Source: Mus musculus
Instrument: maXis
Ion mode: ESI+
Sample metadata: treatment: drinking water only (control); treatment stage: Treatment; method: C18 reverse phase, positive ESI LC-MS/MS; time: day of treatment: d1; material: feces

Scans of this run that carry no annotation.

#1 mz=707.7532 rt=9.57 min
m/z, интенсивность (%)
707.7523, 100
705.4096, 2
705.0579, 1
704.7260, 2
659.3979, 2
659.0511, 1
658.7239, 2
468.2733, 1
446.7604, 1
432.2359, 3
410.7382, 2
381.2011, 1
363.1694, 1
157.1108, 1
133.0765, 2
117.0821, 1
115.0695, 2
108.0787, 1

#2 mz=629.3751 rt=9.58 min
m/z, интенсивность (%)
629.3742, 100
627.8608, 6
626.6771, 2
563.3336, 3
493.2576, 2
477.2708, 2
467.2737, 2
449.2352, 2
447.2620, 4
389.2274, 2
377.1885, 3
371.2177, 3
319.1507, 2
313.1765, 3
261.1095, 2
175.1205, 3
117.0811, 5
115.0668, 3

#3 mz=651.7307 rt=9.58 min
m/z, интенсивность (%)
649.3716, 37
630.0531, 38
629.3684, 100
621.3710, 55
537.2859, 41
506.2979, 42
505.3003, 52
483.7677, 40
483.2659, 39
454.2503, 39
447.2618, 85
389.2233, 69
363.1735, 54
338.1763, 41
305.1381, 73
175.1207, 39
133.0769, 64
117.0825, 63

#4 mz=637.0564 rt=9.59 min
m/z, интенсивность (%)
635.3646, 53
635.0354, 51
634.7038, 71
634.3721, 44
505.2975, 42
490.2829, 96
447.2614, 100
435.2251, 49
432.2341, 68
403.2186, 69
402.2292, 43
389.2243, 72
380.2215, 52
377.1877, 55
233.1552, 44
133.0775, 42
117.0821, 85
115.0655, 53

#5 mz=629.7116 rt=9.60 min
m/z, интенсивность (%)
629.7110, 100
628.1169, 4
627.8607, 3
621.3792, 2
563.3395, 2
526.3004, 1
505.3006, 4
497.2780, 2
447.2615, 2
439.2442, 2
429.2448, 1
389.2250, 3
381.2117, 1
333.1674, 2
233.1582, 2
175.1222, 2
117.0833, 2
115.0687, 2

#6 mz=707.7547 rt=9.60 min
m/z, интенсивность (%)
707.7554, 100
704.7419, 1
688.0731, 1
681.3935, 1
659.0571, 2
653.7103, 1
653.3787, 1
651.3774, 1
593.3389, 1
549.3113, 1
527.7908, 1
507.2760, 1
449.2407, 1
424.2396, 1
395.2082, 1
175.1214, 1
115.0680, 1
108.0750, 1

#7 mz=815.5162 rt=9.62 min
m/z, интенсивность (%)
815.5175, 100
795.4999, 1
771.1389, 1
680.4307, 1
679.4216, 1
622.3902, 1
621.3881, 2
564.3483, 1
563.3472, 2
505.3096, 1
447.2699, 3
389.2302, 1
371.2170, 1
233.1626, 1
186.1149, 1
175.1243, 1
157.0946, 1
117.0852, 2

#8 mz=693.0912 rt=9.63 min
m/z, интенсивность (%)
693.0911, 100
691.4261, 1
690.9398, 1
690.4144, 1
667.3879, 1
505.3031, 1
497.2870, 1
463.2636, 1
446.2568, 2
419.2368, 2
405.2201, 1
389.2289, 1
345.1825, 1
333.1710, 2
255.1436, 1
177.1029, 1
157.1151, 2
117.0846, 2

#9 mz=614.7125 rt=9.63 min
m/z, интенсивность (%)
614.7105, 100
563.3526, 2
505.3060, 2
503.2917, 1
463.2583, 2
447.2687, 3
438.2554, 1
417.7432, 1
417.2423, 2
408.2452, 1
391.2115, 1
389.2292, 3
388.2167, 2
380.2281, 2
333.1674, 2
233.1590, 3
117.0830, 3
108.0794, 3

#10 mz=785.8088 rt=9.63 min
m/z, интенсивность (%)
785.8112, 100
737.1138, 2
732.1035, 2
731.7663, 2
731.4473, 2
727.4420, 2
581.3307, 2
541.3156, 2
479.2702, 2
476.2722, 2
462.2548, 2
454.2580, 2
215.1537, 2
177.1034, 2
144.0672, 2
133.0778, 2
117.0849, 2
99.0747, 2

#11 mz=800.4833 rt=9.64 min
m/z, интенсивность (%)
800.4831, 100
756.7980, 7
756.4569, 9
756.1328, 10
746.4503, 6
746.1039, 6
737.4568, 8
679.4241, 10
621.3810, 16
563.3451, 9
561.3386, 6
505.3104, 15
447.2683, 15
233.1639, 6
175.1237, 11
158.9554, 7
117.0847, 8
115.0678, 10

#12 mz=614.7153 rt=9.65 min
m/z, интенсивность (%)
614.7144, 100
603.3795, 1
563.3511, 3
521.2991, 1
505.3078, 2
503.2972, 2
447.2690, 3
446.2627, 2
417.2447, 1
405.2257, 2
389.2319, 2
388.7257, 1
371.7328, 1
371.2286, 1
333.1711, 2
157.1150, 1
117.0852, 2
108.0799, 1

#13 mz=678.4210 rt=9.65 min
m/z, интенсивность (%)
678.4197, 100
676.3947, 2
676.1536, 2
675.9122, 2
675.7293, 2
675.6501, 4
675.3975, 2
658.7457, 1
549.3303, 1
505.3089, 2
447.2690, 1
421.2299, 1
389.2313, 2
313.1892, 1
233.1620, 1
133.0785, 2
117.0861, 2
115.0676, 2

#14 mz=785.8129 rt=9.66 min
m/z, интенсивность (%)
785.8134, 100
742.4506, 2
741.4435, 4
737.4542, 2
731.7714, 3
731.4327, 3
722.4442, 3
692.7543, 3
600.3411, 2
463.2662, 2
447.2669, 2
439.7583, 2
331.1811, 2
223.1249, 2
188.0909, 2
144.0673, 2
133.0791, 3
117.0858, 4

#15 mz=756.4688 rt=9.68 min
m/z, интенсивность (%)
756.4705, 100
753.7825, 1
739.4481, 2
708.4329, 2
707.7731, 3
707.4379, 2
702.0876, 1
579.3525, 1
527.3154, 1
519.3142, 1
505.2900, 1
461.2656, 1
447.2627, 2
425.2461, 2
410.2440, 1
381.2158, 1
349.1671, 1
117.0858, 3

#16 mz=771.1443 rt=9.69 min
m/z, интенсивность (%)
771.1437, 100
727.1215, 1
726.7766, 2
723.4542, 1
722.7795, 1
722.4424, 1
717.4337, 1
717.0968, 2
693.0776, 1
520.8077, 1
419.2370, 2
410.2403, 2
402.2256, 1
395.7759, 1
360.1975, 1
157.1136, 1
117.0875, 1
89.0556, 1

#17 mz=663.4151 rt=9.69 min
m/z, интенсивность (%)
663.4141, 100
661.4034, 2
535.3260, 2
490.2923, 2
461.2750, 1
447.2751, 2
439.7613, 1
435.2404, 2
433.2552, 2
424.2480, 1
405.2262, 2
388.2246, 2
377.1998, 2
375.2188, 2
374.2108, 2
175.1257, 2
117.0860, 2
99.0754, 2

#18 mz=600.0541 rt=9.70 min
m/z, интенсивность (%)
600.0526, 100
563.3613, 1
540.8326, 1
535.3320, 1
506.3254, 2
505.3216, 2
477.2891, 1
467.3008, 1
453.2858, 1
447.2802, 3
419.2440, 1
389.2382, 3
371.2337, 2
365.2091, 1
361.2125, 1
337.2010, 1
157.1218, 1
117.0875, 1

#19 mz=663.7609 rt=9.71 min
m/z, интенсивность (%)
663.7594, 100
661.4069, 1
535.3259, 2
505.3218, 1
461.7829, 1
461.2718, 1
447.2801, 1
433.2644, 1
419.2518, 2
403.2340, 1
389.2417, 2
381.2251, 1
363.1894, 1
347.1948, 1
255.1501, 1
177.1088, 1
175.1312, 1
108.0824, 1

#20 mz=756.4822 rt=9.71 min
m/z, интенсивность (%)
756.4822, 100
753.4695, 1
708.1149, 2
707.4584, 1
702.7751, 2
535.3244, 1
483.2910, 2
461.2729, 3
432.2614, 2
417.2568, 2
396.2303, 1
395.2460, 2
305.1505, 1
157.1177, 2
117.0885, 2
115.0759, 2
99.0773, 2
87.0411, 3

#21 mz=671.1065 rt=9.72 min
m/z, интенсивность (%)
668.7468, 50
653.4041, 100
648.7507, 57
541.3294, 50
505.3243, 78
483.2920, 51
447.2842, 65
396.7299, 48
396.2320, 81
389.2422, 67
363.1928, 92
338.1859, 55
313.1909, 59
305.1490, 50
233.1684, 74
175.1272, 73
133.0808, 64
117.0895, 57

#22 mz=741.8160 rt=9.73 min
m/z, интенсивность (%)
741.8160, 100
739.4719, 1
738.7879, 1
725.4562, 1
711.4462, 1
693.7855, 1
693.4415, 2
693.1172, 2
687.4301, 1
570.3583, 1
461.2830, 1
446.2778, 1
425.2603, 1
418.2495, 2
405.2356, 1
391.2209, 1
133.0844, 2
99.0770, 1

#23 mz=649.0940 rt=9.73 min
m/z, интенсивность (%)
649.0922, 100
646.4043, 2
563.3623, 1
551.3303, 1
505.3297, 2
447.2871, 2
439.2788, 2
435.2586, 2
419.2560, 2
389.2478, 2
377.2131, 2
331.2050, 2
255.1576, 1
175.1302, 2
117.0904, 1
115.0734, 2
99.0798, 2
87.0427, 2

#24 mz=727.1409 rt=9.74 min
m/z, интенсивность (%)
727.1406, 100
724.7893, 2
723.4623, 1
708.1245, 1
707.4667, 2
695.4468, 1
678.7786, 4
678.4415, 2
678.1024, 2
672.7540, 1
667.4078, 1
507.3036, 2
449.2672, 2
417.2597, 2
405.2423, 1
377.2142, 2
117.0883, 2
99.0781, 2

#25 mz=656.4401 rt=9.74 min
m/z, интенсивность (%)
653.7561, 40
653.6580, 45
653.4086, 42
548.3461, 43
519.3258, 48
490.3056, 59
461.2798, 78
447.2863, 100
446.2801, 38
435.2527, 39
389.2441, 68
377.2071, 45
371.2336, 40
319.1686, 42
313.1955, 42
177.1090, 38
133.0832, 42
117.0902, 73

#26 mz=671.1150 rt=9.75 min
m/z, интенсивность (%)
653.4096, 57
649.4215, 65
649.0949, 68
648.7556, 100
505.3306, 51
454.2716, 58
447.2896, 84
425.2540, 67
396.2335, 87
389.2439, 62
380.2383, 55
367.7121, 47
363.1935, 78
351.2164, 67
331.2043, 54
305.1535, 86
175.1293, 94
173.0948, 62

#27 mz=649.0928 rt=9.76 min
m/z, интенсивность (%)
649.0914, 100
563.3691, 1
506.3336, 1
505.3303, 2
491.3117, 1
477.2947, 1
468.2941, 1
449.2683, 1
448.2959, 1
447.2863, 3
409.2575, 2
389.2448, 3
333.1871, 1
313.1940, 2
233.1721, 1
157.0996, 1
117.0897, 2
115.0742, 1

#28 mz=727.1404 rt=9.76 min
m/z, интенсивность (%)
727.1400, 100
725.4562, 1
723.4678, 1
709.4593, 2
679.4454, 1
679.1199, 1
678.7723, 1
678.1119, 1
651.4209, 1
593.3713, 1
555.8579, 1
475.2969, 1
439.2688, 1
435.2482, 1
419.2554, 2
405.2421, 1
396.2338, 1
133.0855, 1

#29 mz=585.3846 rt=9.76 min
m/z, интенсивность (%)
585.3839, 100
549.3522, 3
505.3297, 3
491.3086, 2
480.8133, 2
460.2905, 2
447.2831, 3
403.2530, 2
402.2609, 2
390.2489, 2
389.2422, 3
380.2316, 2
375.2352, 2
344.2115, 2
331.2044, 2
313.1959, 2
255.1458, 2
175.1335, 2

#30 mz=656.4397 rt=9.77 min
m/z, интенсивность (%)
653.6514, 45
634.4147, 54
609.3646, 46
563.3676, 57
490.3058, 49
447.2865, 73
438.7801, 51
432.2626, 62
403.2457, 72
389.2484, 53
380.2424, 61
377.2126, 47
374.2238, 46
351.2191, 45
331.2083, 49
319.1667, 49
313.1956, 47
117.0882, 100
